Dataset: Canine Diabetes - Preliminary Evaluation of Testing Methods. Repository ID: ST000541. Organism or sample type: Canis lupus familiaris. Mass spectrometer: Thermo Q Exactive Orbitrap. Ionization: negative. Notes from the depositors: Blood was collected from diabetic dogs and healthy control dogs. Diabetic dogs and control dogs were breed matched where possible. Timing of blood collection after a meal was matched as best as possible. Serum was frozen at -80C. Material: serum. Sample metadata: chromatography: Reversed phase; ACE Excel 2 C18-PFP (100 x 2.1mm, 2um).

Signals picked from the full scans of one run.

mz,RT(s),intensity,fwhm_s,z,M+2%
170.944,532,1.0e5,49,-,-
299.065,532,2.9e5,2,1,-
201.113,532,9.4e4,3,1,-
361.035,532,7.9e4,2,1,-
267.054,532,7.6e4,2,-,-
197.963,532,1.0e5,29,-,-
325.024,532,8.1e4,2,1,-
195.066,533,3.9e5,2,1,-
269.103,533,7.2e4,3,1,-
159.103,533,3.8e5,2,1,-
261.134,533,3.6e5,2,1,-
280.993,533,3.5e5,2,1,98
269.942,533,1.5e5,2,1,-
129.976,533,1.3e5,33,-,-
135.045,533,1.1e5,2,-,-
236.093,534,2.1e5,2,1,-
92.928,534,7.5e4,41,-,-
153.019,535,3.3e5,7,1,-
361.223,535,2.1e5,3,1,-
163.040,536,8.3e4,2,-,-
227.054,536,7.6e4,2,-,-
291.091,537,7.0e4,5,1,-
304.914,539,1.5e5,103,-,-
185.082,540,8.5e4,5,1,-
231.124,540,8.1e4,2,1,-
102.957,542,5.3e5,51,1,-
264.124,542,8.6e4,2,-,-
399.130,542,7.3e4,3,1,-
244.059,543,2.0e5,3,1,-
345.155,544,2.0e5,2,1,-
224.093,544,1.7e5,2,1,-
199.097,544,1.1e5,3,1,-
146.966,544,7.9e4,29,-,-
210.077,545,9.6e4,2,1,-
385.150,545,1.6e5,2,1,-
93.007,545,8.9e4,6,-,-
389.145,546,1.2e5,3,1,-
145.087,546,3.4e5,4,1,-
149.024,546,7.1e4,18,-,-
248.960,546,2.6e5,32,-,-
246.008,546,2.2e5,4,1,-
387.166,547,1.6e5,3,1,-
325.093,548,1.1e5,2,1,-
186.113,548,9.6e4,2,1,-
196.991,548,8.1e4,5,-,-
234.096,548,9.4e4,2,1,-
174.056,549,1.1e5,2,1,-
299.065,549,1.1e5,2,1,-
333.155,550,3.1e5,2,1,2
334.133,550,2.0e5,3,1,6
164.035,550,4.7e5,3,1,-
219.114,550,3.6e5,2,1,-
541.265,551,1.1e5,2,1,-
241.108,551,9.7e4,2,1,-
362.088,551,4.5e5,2,1,3
193.035,551,9.1e4,2,-,-
287.139,551,7.6e4,2,1,-
387.166,551,3.6e5,2,1,3
319.130,551,1.3e5,2,1,-
313.081,552,2.1e5,2,1,-
200.129,552,3.3e5,2,1,-
229.017,552,2.2e5,4,1,-
159.103,552,1.1e5,6,-,-
418.138,553,1.2e5,2,1,-
93.007,553,9.7e4,12,-,-
308.021,553,3.3e5,4,1,5
243.124,553,1.9e5,2,1,-
514.284,553,1.1e5,3,1,-
277.067,553,1.0e5,2,1,-
271.050,553,1.8e5,2,-,-
297.992,553,8.6e4,3,-,-
220.061,553,8.4e4,2,1,-
211.007,554,7.1e4,4,-,-
347.124,554,1.1e5,2,1,-
272.054,554,4.1e5,2,1,-
334.024,554,9.7e4,2,1,-
262.026,554,9.2e4,2,1,33
218.979,555,2.4e5,4,-,-
135.971,556,1.6e5,51,-,-
92.025,557,2.2e5,91,-,-
145.087,557,5.7e5,4,1,-
541.265,557,9.4e4,2,1,-
232.995,558,3.9e5,4,1,9
88.988,559,2.1e5,7,-,-
660.342,559,9.1e4,2,1,14
177.059,559,7.5e4,3,-,-
158.979,560,2.0e5,140,-,-
259.119,560,1.1e5,3,1,-
79.956,560,8.0e4,1,-,-
201.023,560,1.1e5,4,1,-
248.990,561,1.3e5,5,-,-
89.042,561,1.2e5,2,-,-
348.043,561,7.8e4,2,-,-
286.073,561,3.1e5,2,-,-
179.072,561,1.6e5,2,1,-
243.124,562,1.0e5,3,-,-
267.998,563,2.8e5,5,-,-
422.999,563,1.3e5,4,1,-
358.975,563,1.2e5,5,1,-
200.092,563,1.2e5,3,-,-
